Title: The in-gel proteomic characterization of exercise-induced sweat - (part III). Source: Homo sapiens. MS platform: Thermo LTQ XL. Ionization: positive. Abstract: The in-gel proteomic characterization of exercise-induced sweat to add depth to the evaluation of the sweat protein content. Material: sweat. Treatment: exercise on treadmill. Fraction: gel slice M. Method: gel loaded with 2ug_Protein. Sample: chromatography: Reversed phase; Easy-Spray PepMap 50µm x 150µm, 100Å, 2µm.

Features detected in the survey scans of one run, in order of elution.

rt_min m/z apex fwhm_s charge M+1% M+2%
7.81 966.830 2.4e5 54 1 16 17
7.81 1140.802 1.7e5 54 1 19 17
7.81 1193.832 1.7e5 46 1 20 -
7.81 1410.756 1.6e5 46 1 28 28
7.81 653.923 1.6e5 61 1 12 -
7.81 810.868 1.5e5 54 1 15 -
7.81 1062.812 1.5e5 54 1 18 10
7.81 1324.851 1.3e5 46 1 24 11
7.81 828.879 1.3e5 39 - - -
7.81 1367.805 1.2e5 54 1 23 14
7.81 1372.759 1.2e5 46 1 24 23
7.81 870.848 1.1e5 54 1 18 21
7.81 1680.711 1.1e5 46 1 27 38
7.81 696.876 1.1e5 76 - - -
7.81 1314.774 1.1e5 46 1 20 23
7.81 1102.805 1.0e5 46 - - -
7.81 809.885 9.8e4 46 - - -
7.81 792.858 8.9e4 54 1 15 -
7.81 1276.777 8.8e4 54 1 20 18
7.81 1642.712 8.7e4 46 1 30 36
7.81 1097.850 8.5e4 46 - - -
7.81 1637.759 8.3e4 46 1 28 -
7.81 1332.766 8.1e4 46 1 35 48
7.81 1546.731 7.7e4 46 - - -
7.81 1463.786 7.7e4 46 1 26 -
7.81 1584.728 7.3e4 46 1 31 44
7.81 827.895 7.2e4 46 - - -
7.81 658.879 6.8e4 61 - - -
7.81 1816.685 6.7e4 46 1 42 51
7.81 1253.811 6.4e4 46 - - -
7.81 1541.777 6.3e4 46 1 36 -
7.81 1854.682 6.1e4 46 1 30 43
7.81 1594.805 6.0e4 46 1 24 -
7.81 784.942 6.0e4 46 - - -
7.81 1811.729 5.7e4 46 1 38 -
7.81 946.842 5.7e4 54 1 24 22
7.81 1427.783 5.6e4 39 1 28 28
7.81 675.905 5.6e4 54 - - -
7.81 1950.664 5.5e4 39 1 36 -
7.81 1720.705 5.3e4 46 1 36 43
